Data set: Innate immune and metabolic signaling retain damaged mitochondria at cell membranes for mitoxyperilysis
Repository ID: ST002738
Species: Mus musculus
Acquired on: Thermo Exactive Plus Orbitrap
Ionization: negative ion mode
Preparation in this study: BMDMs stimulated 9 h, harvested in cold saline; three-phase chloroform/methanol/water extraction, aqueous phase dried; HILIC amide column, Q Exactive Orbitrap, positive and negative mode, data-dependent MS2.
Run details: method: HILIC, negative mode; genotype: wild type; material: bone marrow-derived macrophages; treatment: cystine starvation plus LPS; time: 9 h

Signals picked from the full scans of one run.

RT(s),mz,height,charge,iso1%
1482,190.9496,4.8e4,-,-
1484,233.9758,1.3e5,-,-
1484,269.9416,6.3e4,-,-
1484,408.9372,5.6e4,-,-
1484,444.9039,5.0e4,-,-
1484,174.9546,4.0e4,-,-
1487,131.9726,2.6e4,-,-
1492,202.9284,3.9e4,-,-
1494,258.8186,3.9e4,-,-
1497,88.9879,3.1e5,-,-
1497,184.8765,6.9e4,-,-
1497,218.9596,6.7e4,-,-
1497,174.9698,6.3e4,-,-
1497,364.9262,5.2e4,-,-
1497,267.9340,4.9e4,-,-
1499,230.9800,5.9e5,-,-
1499,208.9309,3.9e5,-,-
1499,207.9675,2.2e5,-,-
1499,208.9210,1.6e5,-,-
1499,219.8452,1.2e5,-,-
1499,221.8423,8.6e4,-,-
1502,255.8220,6.8e5,-,-
1502,249.9779,6.4e5,-,-
1502,257.8190,6.3e5,-,-
1502,235.9789,3.0e5,-,-
1502,259.8158,1.7e5,-,-
1502,189.9570,1.5e5,-,-
1502,188.9855,1.4e5,-,-
1502,117.0557,1.3e5,-,-
1502,166.8331,1.1e5,-,-
1502,210.9280,1.0e5,-,-
1502,366.9266,5.7e4,-,-
1502,291.9884,5.5e4,-,-
1502,141.8680,5.1e4,-,-
1502,263.8890,3.6e4,-,-
1502,133.0506,3.6e4,-,-
1502,253.8264,3.5e4,-,-
1502,143.8651,3.2e4,-,-
1511,233.9786,5.5e5,-,-
1511,186.8835,8.4e4,-,-
1511,247.9824,3.8e4,-,-
1514,244.8973,1.3e5,-,-
1514,250.9813,3.2e4,-,-
1524,164.9046,2.6e4,-,-
1526,246.8944,4.1e4,-,-
1531,256.8216,3.7e4,-,-
1536,130.9436,3.3e4,-,-
1539,184.8864,1.3e5,-,-
1539,223.7983,3.0e4,-,-
1541,158.8467,2.4e5,-,-
1546,161.8424,1.0e5,-,-
1546,261.8920,4.9e4,-,-
1546,292.9782,3.8e4,-,-
1549,288.8984,4.5e4,-,-
1556,226.9315,1.3e5,-,-
1561,269.9453,4.0e4,-,-
1571,236.9792,3.8e4,-,-
1576,683.2703,4.5e5,1,27
1576,204.9439,4.2e4,-,-
1589,266.9464,5.8e4,-,-
1591,203.9360,3.1e4,-,-
1599,188.9492,1.9e5,-,-
1599,382.8824,3.7e4,-,-
1599,160.9141,3.2e4,-,-
1601,245.9833,6.9e4,-,-
1616,270.9386,2.9e4,-,-
1629,88.9879,3.3e5,-,-
1648,187.8609,4.4e4,-,-
1651,304.9087,1.2e5,-,-
1653,189.8580,3.4e4,-,-
1658,250.9813,3.3e4,-,-
1681,156.9992,9.8e4,-,-
1681,236.9792,3.9e4,-,-
1686,115.0036,2.8e4,-,-
1686,165.8368,2.8e4,-,-
1688,178.9782,6.3e4,-,-
1696,176.9810,1.7e5,-,-
1696,222.8501,1.0e5,-,-
1696,254.9481,7.2e4,-,-
1703,220.8531,1.4e5,-,-
1713,350.9326,2.9e4,-,-
1716,332.9762,6.6e4,-,-
1716,410.9536,6.2e4,-,-
1716,236.9794,3.6e4,-,-
1716,334.9770,2.9e4,-,-
1716,372.9323,2.7e4,-,-
1718,315.8331,1.2e5,-,-
1718,374.9869,8.9e4,1,18
1718,187.0098,8.3e4,-,-
1718,238.9894,7.8e4,-,-
1718,237.9925,6.7e4,1,17
1718,156.8948,3.3e4,-,-
1718,172.9941,3.2e4,-,-
1718,378.9832,2.9e4,-,-
1721,204.9038,2.8e4,-,-
1723,202.0286,2.9e5,-,-
1723,343.0370,7.1e4,-,-
1723,283.0282,6.3e4,-,-
1728,287.9939,1.0e5,-,-
1728,217.0201,5.7e4,-,-
1728,174.0019,4.1e4,-,-
1730,162.8933,5.5e4,-,-
1730,204.0263,4.3e4,-,-
1730,412.9540,4.0e4,-,-
1733,236.9920,6.0e5,-,-
1733,157.0356,3.2e4,-,-
1735,379.0037,4.4e4,1,35
1743,160.8927,3.4e4,-,-
1748,159.8938,3.5e4,-,-
1755,317.8301,7.8e4,-,-
1783,261.1312,3.0e4,-,-
1803,134.8661,7.6e4,-,-
1815,359.0145,2.7e4,-,-
1835,115.0036,2.6e4,-,-
1858,88.9879,3.9e5,-,-
1860,115.0036,2.9e4,-,-
1885,220.9957,3.4e4,-,-
1885,115.0036,3.1e4,-,-
1888,192.9584,5.5e4,-,-
1893,115.0036,2.8e4,-,-
1905,88.9879,4.2e5,-,-
1908,218.0062,1.1e5,-,-
1927,115.0036,3.0e4,-,-
1957,202.9873,3.3e4,-,-
1970,115.0036,3.5e4,-,-
1992,174.9924,8.0e4,-,-
2007,115.0036,3.6e4,-,-
2010,232.9974,3.6e4,-,-
2020,88.9879,4.3e5,-,-
2022,299.0058,2.9e4,-,-
2060,115.0036,3.7e4,-,-
2120,115.0036,3.4e4,-,-
2120,136.8620,3.0e4,-,-
2132,115.0036,3.4e4,-,-
2137,136.8631,1.9e5,-,-
2142,77.0126,3.8e4,-,-
2142,115.0036,3.2e4,-,-
2157,115.0036,3.3e4,-,-
2162,136.8630,1.9e5,-,-
2164,167.8367,3.1e4,-,-
2172,115.0036,3.6e4,-,-
2180,167.8366,3.1e4,-,-
2192,88.9879,4.6e5,-,-
2210,115.0036,3.3e4,-,-
2220,115.0035,4.5e4,-,-
2237,99.0087,6.7e4,-,-
2288,115.0036,4.2e4,-,-
2305,115.0036,4.1e4,-,-
2313,88.9879,5.3e5,-,-
2338,115.0036,3.8e4,-,-
2343,149.0091,6.4e4,-,-
2346,133.0143,6.2e5,-,-
2346,101.0244,1.7e5,-,-
2379,103.0037,1.8e5,-,-
2379,103.9989,1.2e5,-,-
2379,115.0036,3.5e4,-,-
2381,118.0226,3.9e4,-,-
2399,115.0036,4.0e4,-,-
2434,115.0036,3.8e4,-,-
2470,115.0036,4.5e4,-,-
2490,118.9985,3.7e4,-,-
2502,105.0193,7.4e4,-,-
2505,187.8609,4.3e4,-,-
2505,116.9829,2.6e4,-,-
2507,189.8580,3.2e4,-,-
2512,103.0149,4.5e4,-,-
2515,114.0197,3.3e5,-,-
2515,90.0195,3.2e5,-,-
2515,71.0135,4.8e4,-,-
2515,132.9962,3.7e4,-,-
2515,239.1286,3.5e4,-,-
2517,236.1053,5.5e5,-,-
2517,221.1546,3.5e5,-,-
2517,87.0086,3.0e5,-,-
2517,309.1705,2.2e5,-,-
2517,76.9877,2.2e5,-,-
2517,116.0353,2.2e5,-,-
2517,88.0039,2.2e5,-,-
2517,251.0955,1.9e5,-,-
2517,132.0302,1.4e5,-,-
2517,125.8992,1.4e5,-,-
2517,220.1465,1.0e5,-,-
2517,329.1523,9.8e4,-,-
2517,112.0040,7.8e4,-,-
2517,91.0035,6.4e4,-,-
2517,158.1268,5.8e4,-,-
2517,327.1810,3.9e4,-,-
2517,130.0145,3.8e4,-,-
2517,118.0146,3.8e4,-,-
2517,291.1599,3.4e4,-,-
2517,130.0509,3.0e4,-,-
2520,171.1391,8.4e5,1,6
2520,74.0244,6.0e5,-,-
2520,96.0091,3.7e5,-,-
2520,84.0089,3.3e5,-,-
2520,102.0196,2.3e5,-,-
2520,100.0040,1.9e5,-,-
2520,69.0090,1.1e5,-,-
2520,227.1651,8.7e4,-,-
2520,363.2211,7.7e4,-,-
2520,213.1495,7.3e4,-,-
2520,215.1651,7.2e4,-,-
2520,329.2332,6.4e4,-,-
2520,285.2069,5.2e4,-,-
2520,229.1806,4.6e4,-,-
2520,143.0462,4.5e4,-,-
2520,83.0011,3.9e4,-,-
2520,127.0149,3.7e4,-,-
2520,115.0149,3.3e4,-,-
2520,144.0301,3.2e4,-,-
2520,73.0166,3.1e4,-,-
2522,86.0246,6.4e5,-,-
2522,113.0357,4.2e5,-,-
2522,92.0253,3.6e5,-,-
2522,96.9696,3.4e5,-,-
2522,111.0200,3.2e5,-,-
2522,65.9981,2.2e5,-,-
2522,99.0200,2.2e5,-,-
2522,185.1546,2.0e5,-,-
2522,154.9474,2.0e5,-,-
2522,72.0087,1.5e5,-,-
2522,108.0203,1.2e5,-,-
2522,141.0305,8.4e4,-,-
2522,174.9469,8.1e4,-,-
2522,241.1806,7.3e4,-,-
2522,129.0306,7.3e4,-,-
2522,123.0200,7.1e4,-,-
2522,155.0462,7.0e4,-,-
2522,255.1963,6.7e4,-,-
2522,311.2226,5.1e4,-,-
2522,126.0196,4.2e4,-,-
2522,93.0094,3.6e4,-,-
2522,153.0306,3.6e4,-,-
2522,117.0306,3.5e4,-,-
2522,135.0199,2.8e4,-,-
2522,170.0571,2.7e4,-,-
2525,97.0407,4.5e5,-,-
2525,95.0250,4.3e5,-,-
2525,125.0357,3.2e5,-,-
2525,167.8367,3.2e5,-,-
2525,65.0140,3.2e5,-,-
2525,107.0251,3.0e5,-,-
2525,271.2275,3.0e5,-,-
2525,82.0296,2.9e5,-,-
2525,122.0360,2.7e5,-,-
2525,136.0516,2.0e5,-,-
2525,134.0360,1.7e5,-,-
2525,137.0356,1.5e5,-,-
2525,121.0407,1.4e5,-,-
2525,313.2382,1.3e5,-,-
2525,171.8317,1.0e5,-,-
2525,127.0513,1.0e5,-,-
2525,243.1962,1.0e5,-,-
2525,152.0465,1.0e5,-,-
2525,140.0466,9.7e4,-,-
2525,139.0512,8.1e4,-,-
2525,315.2539,7.8e4,-,-
2525,138.0308,7.6e4,-,-
2525,101.0356,7.5e4,-,-
2525,119.0250,6.9e4,-,-
2525,166.0621,6.8e4,-,-
2525,164.0466,6.6e4,-,-
2525,110.0247,6.6e4,-,-
2525,126.0308,6.5e4,-,-
2525,154.0622,5.9e4,-,-
2525,150.0308,5.9e4,-,-
2525,112.0404,5.7e4,-,-
2525,115.0512,5.5e4,-,-
2525,100.0404,5.3e4,-,-
2525,391.2159,5.2e4,-,-
2525,120.0203,5.2e4,-,-
2525,87.0198,5.1e4,-,-
2525,158.8707,4.9e4,-,-
2525,277.1441,4.8e4,-,-
2525,257.2120,4.4e4,-,-
2525,169.0618,4.3e4,-,-
2525,98.0360,4.1e4,-,-
2525,67.0297,3.8e4,-,-
2525,146.0359,3.8e4,-,-
2525,182.0571,3.6e4,-,-
2525,180.0415,3.5e4,-,-
2525,104.0353,3.3e4,-,-
2525,197.1545,3.2e4,-,-
2525,128.9520,3.1e4,-,-
2525,160.8926,3.1e4,-,-
2525,168.0414,3.0e4,-,-
2525,124.0403,2.8e4,-,-
2527,114.9363,8.7e5,-,-
2527,172.9579,5.9e5,-,-
2527,116.9345,5.8e5,-,-
2527,311.1685,5.0e5,-,-
2527,297.2433,4.6e5,1,18
2527,91.0301,4.1e5,-,-
2527,213.1860,4.0e5,-,-
2527,239.9699,3.2e5,-,-
2527,169.8338,3.1e5,-,-
2527,265.1476,3.1e5,-,-
2527,269.2119,2.8e5,-,-
2527,377.2366,2.0e5,-,-
2527,299.2589,1.8e5,-,-
2527,148.0517,1.6e5,-,-
2527,241.9681,1.5e5,-,-
2527,124.0516,1.0e5,-,-
2527,110.0360,9.7e4,-,-
2527,205.8670,7.7e4,-,-
2527,295.2276,7.4e4,-,-
2527,283.2275,5.9e4,-,-
2527,94.0298,5.2e4,-,-
2527,105.0458,4.5e4,-,-
2527,151.0513,4.4e4,-,-
2527,81.0455,4.2e4,-,-
2527,206.9597,3.8e4,-,-
2527,217.9138,3.6e4,-,-
2527,149.0467,3.4e4,-,-
2527,111.0564,3.3e4,-,-
2527,327.2540,3.0e4,-,-
2527,311.9742,3.0e4,-,-
2527,193.0731,2.7e4,-,-
2530,416.0219,8.6e5,-,-
2530,241.2172,7.0e5,1,11
2530,234.7613,6.7e5,-,-
2530,230.7661,5.9e5,-,-
2530,325.1842,5.0e5,1,17
2530,339.1999,4.0e5,-,-
2530,253.2171,1.8e5,-,-
2530,236.7589,1.6e5,-,-
2530,130.0411,1.5e5,-,-
2530,239.0594,1.4e5,-,-
2530,132.0567,1.4e5,-,-
2530,341.2695,1.1e5,-,-
2530,215.9155,1.0e5,-,-
2530,139.8970,9.6e4,-,-
2530,203.8688,9.2e4,-,-
2530,216.9233,8.7e4,-,-
2530,120.0567,8.0e4,-,-
2530,223.0285,7.7e4,-,-
2530,123.0564,7.3e4,-,-
2530,473.2821,7.3e4,-,-
2530,163.0625,6.7e4,-,-
2530,267.2326,6.6e4,-,-
2530,118.0411,6.2e4,-,-
2530,150.0672,6.0e4,-,-
2530,175.0625,5.5e4,-,-
2530,163.9414,5.4e4,-,-
2530,151.0401,5.1e4,-,-
2530,194.9737,5.1e4,-,-
2530,168.9806,4.9e4,-,-
2530,162.0673,4.7e4,-,-
2530,218.9216,4.5e4,-,-
2530,138.0673,4.4e4,-,-
2530,250.1447,4.4e4,-,-
2530,114.9199,3.7e4,-,-
2530,160.0516,3.4e4,-,-
2530,238.7563,3.2e4,-,-
2530,119.9516,3.0e4,-,-
2530,165.9396,2.8e4,-,-
2530,196.0726,2.7e4,-,-
2530,107.0363,2.7e4,-,-
2530,141.8953,2.6e4,-,-
2532,180.9568,8.5e5,1,3
2532,136.9669,4.3e5,-,-
2532,281.2484,3.4e5,1,15
2532,269.2483,2.4e5,1,15
2532,271.8873,2.4e5,-,-
2532,138.9651,1.5e5,-,-
2532,196.9842,1.3e5,-,-
2532,201.8551,1.0e5,-,-
2532,351.2208,8.0e4,-,-
2532,208.0977,7.5e4,-,-
2532,145.0522,6.2e4,-,-
2532,252.8739,5.5e4,-,-
2532,245.9834,3.5e4,-,-
2532,144.0567,3.5e4,-,-
2532,136.0403,3.2e4,-,-
2532,135.0564,2.7e4,-,-
2535,269.8891,2.7e5,-,-
2535,352.2129,2.1e5,-,-
2535,235.1212,1.6e5,-,-
2535,221.1545,1.4e5,-,-
2535,334.7775,1.4e5,-,-
2535,203.8532,9.4e4,-,-
2535,92.9769,4.9e4,-,-
2535,297.2795,4.5e4,-,-
2535,211.1339,4.5e4,-,-
2535,295.2641,4.4e4,-,-
2535,162.8934,4.0e4,-,-
2535,273.8855,4.0e4,-,-
2535,151.0877,3.4e4,-,-
2537,166.9838,8.2e5,1,2
2537,227.7934,6.9e5,-,-
2537,312.7309,5.3e5,-,-
2537,314.7286,4.0e5,-,-
2537,233.1545,3.5e5,1,15
2537,138.8602,3.4e5,-,-
2537,274.1809,3.0e5,-,-
2537,310.7330,2.9e5,-,-
2537,336.7755,2.0e5,-,-
2537,316.7263,1.3e5,-,-
2537,251.8381,7.6e4,-,-
2537,229.7906,6.5e4,-,-
